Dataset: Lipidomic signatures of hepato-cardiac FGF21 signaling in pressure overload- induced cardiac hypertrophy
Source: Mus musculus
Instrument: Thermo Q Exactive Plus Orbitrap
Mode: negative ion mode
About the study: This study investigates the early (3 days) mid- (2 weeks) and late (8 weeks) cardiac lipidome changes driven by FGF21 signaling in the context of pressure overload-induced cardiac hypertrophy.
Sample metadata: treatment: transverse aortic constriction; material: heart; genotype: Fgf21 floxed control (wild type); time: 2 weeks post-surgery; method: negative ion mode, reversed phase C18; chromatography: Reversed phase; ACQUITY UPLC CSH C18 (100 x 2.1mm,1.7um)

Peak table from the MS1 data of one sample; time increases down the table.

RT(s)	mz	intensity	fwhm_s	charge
336	202.9928	1.2e5	59	-
336	265.0107	1.1e5	17	-
336	245.0040	8.2e4	8	-
336	984.4768	6.9e4	7	-
336	549.0180	6.6e4	5	-
337	878.5927	1.3e5	7	1
337	332.9985	8.4e4	57	-
337	336.9934	7.9e4	82	-
337	950.5924	7.8e4	7	-
337	950.5232	6.6e4	7	-
337	815.5437	1.1e5	15	-
337	453.0184	7.9e4	48	-
337	926.5913	7.3e4	9	-
338	832.5505	2.1e5	9	1
338	449.0236	7.6e4	17	-
338	234.9996	1.2e5	60	-
338	896.5390	1.0e5	8	-
338	385.0313	6.8e4	6	-
338	951.5951	6.6e4	6	-
339	924.5774	1.2e5	8	1
339	437.0234	1.2e5	56	-
339	809.5544	1.1e5	17	-
339	925.4090	1.0e5	5	-
339	547.0217	1.0e5	42	-
340	934.4401	2.8e5	14	-
340	854.4954	1.9e5	11	-
340	835.5319	7.8e4	5	-
340	471.0088	7.6e4	26	-
340	587.0353	7.2e4	28	-
340	525.0192	6.8e4	16	-
340	317.0069	9.0e4	14	-
340	641.0446	8.6e4	33	-
340	541.0310	8.4e4	30	-
340	224.9973	8.1e4	62	-
340	623.0540	7.7e4	17	-
340	1084.3678	7.4e4	6	-
340	691.0422	7.0e4	5	-
340	259.9010	7.0e4	10	-
342	920.4399	2.8e5	9	1
342	349.0134	1.1e5	18	-
342	765.5272	1.1e5	9	-
342	463.0226	1.0e5	19	-
342	609.0385	9.5e4	8	-
342	575.0528	8.5e4	45	-
342	595.0226	7.4e4	62	-
342	884.4400	2.8e5	7	1
342	808.5510	2.0e5	13	-
342	932.3998	1.1e5	7	-
342	757.0503	1.0e5	9	-
342	445.0319	9.7e4	8	-
342	597.0186	9.0e4	44	-
342	535.0222	8.4e4	48	-
342	557.0254	8.3e4	46	-
342	417.0006	7.7e4	24	-
342	539.0349	7.4e4	64	-
342	529.0128	7.3e4	8	-
343	790.5032	2.3e5	19	-
343	885.5415	1.5e5	9	-
343	756.4976	1.1e5	5	-
343	299.0162	8.9e4	7	-
343	421.0122	8.9e4	91	-
343	587.0526	8.4e4	13	-
343	503.0156	8.2e4	25	-
343	637.0327	7.1e4	20	-
343	187.9408	7.1e4	12	-
343	235.0030	7.0e4	9	-
343	563.0334	6.8e4	33	-
343	685.0509	6.8e4	13	-
343	601.0512	6.7e4	16	-
343	649.0330	6.6e4	4	-
343	787.2344	6.6e4	7	-
343	665.0438	6.6e4	52	-
344	764.5238	2.3e5	11	-
344	855.4992	1.0e5	11	-
344	413.0258	1.0e5	22	-
344	285.0005	9.0e4	13	-
344	555.0292	8.9e4	19	-
344	930.4013	8.5e4	8	1
344	812.5456	7.4e4	9	-
344	343.0216	7.0e4	3	-
344	645.0370	7.0e4	24	-
344	929.3990	6.9e4	5	-
344	561.0192	6.9e4	10	-
345	795.5183	2.1e5	8	1
345	399.0101	1.1e5	9	-
345	249.0189	7.8e4	6	-
345	345.0183	7.4e4	28	-
345	443.0160	9.3e4	5	-
345	653.0446	9.2e4	33	-
345	187.0965	9.1e4	122	-
345	549.0379	7.6e4	44	-
345	266.9899	7.4e4	65	-
345	334.9963	7.0e4	14	-
346	946.4547	1.6e5	7	1
346	619.0415	1.1e5	7	-
346	267.0099	9.4e4	10	-
346	559.0412	9.1e4	13	-
346	633.0371	8.9e4	21	-
346	507.0284	8.5e4	24	-
346	527.0348	8.1e4	31	-
346	669.0396	7.7e4	10	-
346	173.0020	7.2e4	96	-
346	231.9312	1.4e5	24	-
346	363.0094	1.0e5	35	-
346	238.9945	8.8e4	86	-
346	363.0295	8.4e4	12	-
346	693.0379	8.1e4	49	-
346	477.0378	7.2e4	16	-
346	219.0044	6.8e4	10	-
347	999.4914	1.3e5	9	1
347	212.9972	9.6e4	5	-
347	836.4179	9.4e4	5	-
347	367.0041	9.2e4	7	-
347	481.0129	9.1e4	60	-
347	449.0067	7.9e4	58	-
347	759.5665	7.7e4	8	-
347	286.9962	7.5e4	81	-
347	577.0120	7.4e4	3	-
348	744.4981	1.9e5	10	-
348	469.0295	9.6e4	65	-
348	998.4915	8.5e4	11	-
348	629.0252	8.1e4	35	-
348	216.9923	7.8e4	31	-
348	473.0051	7.5e4	15	-
348	725.0443	7.2e4	16	-
348	635.0536	6.8e4	25	-
348	499.0405	6.7e4	8	-
348	835.5700	1.5e5	14	-
348	245.0041	9.9e4	15	-
348	321.0181	9.9e4	8	-
348	449.0236	9.3e4	25	-
349	291.0075	1.7e5	14	-
349	276.9916	8.3e4	39	-
349	429.0175	6.9e4	30	-
349	228.9908	6.6e4	24	-
350	537.0181	7.4e4	95	-
351	212.9972	1.1e5	5	-
351	435.0277	7.9e4	11	-
351	335.0341	7.4e4	7	-
352	834.5667	2.9e5	15	-
352	200.1184	1.6e5	50	-
352	461.0436	8.0e4	31	-
352	271.0011	7.5e4	33	-
352	643.0408	7.5e4	16	-
352	1025.5070	7.2e4	4	-
352	513.0358	7.0e4	7	-
352	515.0517	6.8e4	23	-
352	212.9101	2.1e5	11	-
352	686.4773	1.5e5	8	1
352	892.5478	1.4e5	5	1
352	204.9885	9.0e4	28	-
352	435.0078	7.1e4	24	-
353	778.5696	2.8e5	8	1
353	849.5489	8.8e4	6	-
353	429.0369	8.8e4	47	-
353	861.5420	6.5e4	6	-
354	784.5140	9.9e4	19	-
354	337.0298	1.3e5	90	-
354	267.0063	9.1e4	27	-
354	451.0028	8.2e4	33	-
354	347.0140	7.2e4	33	-
354	813.4910	7.0e4	6	-
354	345.0182	6.8e4	6	-
354	543.0281	6.6e4	13	-
355	848.5434	1.4e5	4	-
355	477.0182	7.1e4	93	-
355	762.5291	1.0e5	11	-
355	467.0339	7.7e4	15	-
355	433.0485	7.4e4	31	-
355	890.5930	6.6e4	5	-
355	687.0471	6.5e4	19	-
356	257.0052	9.3e4	102	-
356	431.0328	6.8e4	28	-
357	529.0306	9.4e4	26	-
357	493.0496	8.7e4	17	-
357	866.5918	7.0e4	7	-
358	351.0090	1.4e5	60	-
358	397.0112	8.3e4	39	-
358	483.0456	7.9e4	27	-
358	268.9856	7.8e4	26	-
358	240.9902	6.8e4	34	-
358	182.9863	8.0e4	54	-
358	377.0248	7.9e4	38	-
358	613.0501	7.9e4	9	-
358	647.0524	7.4e4	30	-
358	575.0528	7.1e4	20	-
359	976.4922	2.6e5	11	1
359	940.5382	2.3e5	10	-
359	776.5247	1.2e5	7	-
359	230.9881	9.8e4	16	-
359	579.0278	9.8e4	24	-
359	248.9990	9.2e4	88	-
359	611.0341	9.0e4	82	-
359	389.0061	8.4e4	32	-
359	201.9399	8.0e4	30	-
359	585.0188	8.0e4	10	-
359	942.5440	7.6e4	10	-
359	523.0401	7.4e4	57	-
359	399.0270	7.2e4	28	-
359	161.8927	7.1e4	13	-
360	766.5397	3.3e5	8	1
360	790.5396	3.1e5	10	1
360	894.5489	1.9e5	11	-
360	615.0460	1.0e5	60	-
360	353.0050	9.3e4	34	-
360	843.5515	9.2e4	8	-
360	207.0042	8.3e4	41	-
360	393.0196	7.6e4	7	-
360	219.0044	7.0e4	12	-
360	527.0150	6.8e4	20	-
361	974.4919	2.4e5	11	-
361	369.0362	9.2e4	35	-
361	154.9912	9.0e4	36	-
361	255.0261	8.4e4	32	-
361	215.0130	8.0e4	71	-
361	631.0415	7.8e4	26	-
361	264.9909	7.7e4	38	-
361	475.0219	7.6e4	8	-
361	385.0115	7.3e4	29	-
361	296.9972	7.2e4	16	-
361	297.0169	6.6e4	31	-
361	399.0103	6.5e4	7	-
361	941.5406	1.4e5	8	-
361	212.9970	1.2e5	5	-
361	391.0021	8.6e4	12	-
361	679.0588	7.2e4	32	-
361	279.0064	6.9e4	19	-
362	341.0043	1.5e5	34	-
362	816.5339	1.1e5	10	1
362	214.9930	1.1e5	35	-
362	301.0118	8.3e4	22	-
362	401.0426	7.6e4	101	-
362	335.0141	7.4e4	33	-
362	198.9409	6.8e4	21	-
362	555.0463	6.5e4	8	-
362	796.5145	2.3e5	11	1
362	245.0040	9.4e4	4	-
362	551.0336	9.1e4	28	-
362	836.5242	9.1e4	9	-
362	403.0216	8.4e4	19	-
362	298.9963	8.3e4	26	-
362	244.9851	7.9e4	18	-
362	545.0428	7.2e4	22	-
363	713.4963	2.4e5	11	-
363	885.5510	1.9e5	12	1
363	766.5234	1.8e5	5	1
363	773.5250	1.7e5	12	-
363	218.9879	1.6e5	41	-
363	569.0241	9.1e4	8	-
363	180.9907	8.8e4	57	-
363	431.0162	8.5e4	58	-
363	809.5183	8.5e4	14	-
363	190.9927	8.4e4	94	-
363	158.8918	7.2e4	7	-
363	720.4986	7.0e4	12	-
363	232.9839	6.7e4	29	-
363	653.0255	6.6e4	10	-
364	212.9972	1.0e5	12	-
364	549.0180	6.8e4	20	-
364	895.5523	8.8e4	10	-
365	808.5147	1.9e5	12	-
365	367.0205	7.7e4	30	-
365	714.4994	7.5e4	8	-
365	808.5509	6.7e4	14	-
365	503.0157	6.6e4	27	-
366	259.0009	1.7e5	40	-
366	888.5771	7.5e4	5	-
367	447.0276	9.5e4	58	-
367	897.5510	9.8e4	11	1
367	395.0153	8.8e4	38	-
367	284.9970	8.6e4	98	-
367	255.0061	6.7e4	30	-
368	784.5510	1.2e5	8	1
368	397.0308	1.0e5	36	-
368	815.5346	7.3e4	8	-
369	832.5508	1.6e5	10	1
369	365.0050	6.8e4	27	-
369	180.9883	1.1e5	35	-
369	423.0082	9.7e4	20	-
369	619.0218	6.6e4	11	-
370	355.0202	1.7e5	41	-
370	373.0109	1.3e5	31	-
370	961.4536	1.1e5	7	1
370	308.9980	1.1e5	23	-
370	830.4967	7.7e4	9	-
371	379.0205	7.0e4	5	-
371	491.3419	1.9e5	6	-
371	927.5964	1.1e5	6	-
371	358.9958	7.7e4	22	-
372	455.0143	9.6e4	98	-
372	295.0013	6.9e4	60	-
372	641.3592	6.8e4	5	-
373	215.8453	1.5e5	9	-
373	479.0338	9.8e4	103	-
373	777.5293	9.6e4	11	-
373	607.0593	7.2e4	83	-
374	926.5931	1.6e5	10	-
374	537.3294	1.5e5	5	-
374	810.5662	7.7e4	11	-
374	301.9559	7.1e4	8	-
374	563.0162	6.9e4	24	-
374	199.8502	8.8e4	9	-
375	198.8635	2.1e5	5	-
375	259.9010	1.7e5	4	-
375	862.5874	6.6e4	7	-
376	871.4448	3.2e5	6	-
376	820.5508	2.7e5	9	1
376	341.8578	2.4e5	18	-
376	845.4279	1.9e5	5	-
376	187.9772	1.8e5	14	-
376	157.8997	1.3e5	5	-
376	343.8533	1.2e5	18	-
376	836.4182	1.1e5	5	-
376	161.9124	1.0e5	4	-
376	319.0025	9.2e4	24	-
376	507.0283	7.7e4	19	-
378	325.1847	3.1e5	7	-
378	311.1690	2.7e5	8	-
378	473.2827	2.1e5	10	-
378	866.5929	2.0e5	9	1
378	796.5132	1.8e5	7	-
378	339.2002	1.7e5	6	-
378	340.8599	1.5e5	5	-
378	935.4375	1.5e5	4	-
378	200.9971	1.5e5	38	-
378	885.4220	1.3e5	5	-
378	886.4350	1.3e5	7	-
378	529.2371	1.2e5	5	-
378	212.9972	1.1e5	21	-
378	230.9882	9.9e4	16	-
378	381.0197	9.1e4	17	-
378	244.9169	8.8e4	9	-
378	317.0069	6.6e4	11	-
379	766.5404	3.4e5	5	-
379	206.9718	3.2e5	8	-
379	820.5141	3.1e5	6	1
379	760.4926	2.9e5	6	1
379	936.4558	2.8e5	5	-
379	902.5929	1.9e5	7	-
379	531.2380	1.8e5	5	-
379	297.1626	1.7e5	9	-
379	910.4391	1.6e5	7	-
379	922.4377	1.6e5	6	-
379	795.5186	1.6e5	5	-
379	780.5189	1.3e5	9	-
379	401.0057	1.2e5	13	-
379	333.0185	1.2e5	36	-
379	533.0426	1.0e5	13	-
379	173.0443	9.4e4	5	-
379	228.9925	9.4e4	29	-
379	195.0065	8.0e4	22	-
379	641.0449	7.8e4	8	-
379	449.0070	7.7e4	15	-
379	625.0499	7.4e4	29	-
379	569.0449	6.6e4	12	-
381	867.5510	3.5e5	6	1
381	778.5395	3.0e5	5	-
381	192.9278	2.4e5	8	-
381	918.5477	2.0e5	18	1
381	156.8935	1.7e5	24	-
381	525.2394	1.3e5	5	-
381	162.9976	1.0e5	38	-
381	553.0505	6.7e4	14	-
381	178.9766	2.5e5	10	-
381	687.5457	1.8e5	7	-
382	846.5651	1.5e5	6	-
382	197.0021	1.4e5	14	-
382	403.0218	8.2e4	18	-
382	164.8942	7.7e4	11	-
382	224.9950	7.4e4	39	-
383	687.5347	2.7e5	8	-
383	855.5731	2.0e5	9	-
384	162.8921	2.2e5	18	-
384	841.5363	1.9e5	15	-
384	176.9970	1.2e5	11	-
384	198.9408	1.2e5	14	-
385	904.5125	1.8e5	9	-
385	161.8927	1.1e5	11	-
385	842.5311	1.9e5	5	-
385	834.5675	1.8e5	9	-
385	688.5477	1.2e5	7	-
385	365.0246	1.1e5	25	-
386	204.9394	1.8e5	13	-
386	159.8925	1.6e5	18	-
386	615.0459	7.0e4	22	-
387	713.4960	2.0e5	5	-
387	998.4909	2.0e5	13	-
387	849.7455	1.9e5	9	-
387	887.4369	1.8e5	8	-
387	808.5515	1.6e5	7	-
387	202.9926	9.7e4	12	-
387	453.0179	7.8e4	11	-
388	851.3712	1.3e5	4	-
388	473.0047	9.3e4	10	-
389	798.5296	2.2e5	8	1
389	838.4344	1.8e5	6	-
389	368.9996	1.6e5	3	-
389	724.4932	1.3e5	5	-
389	799.5493	1.2e5	3	-
389	629.0247	8.0e4	16	-
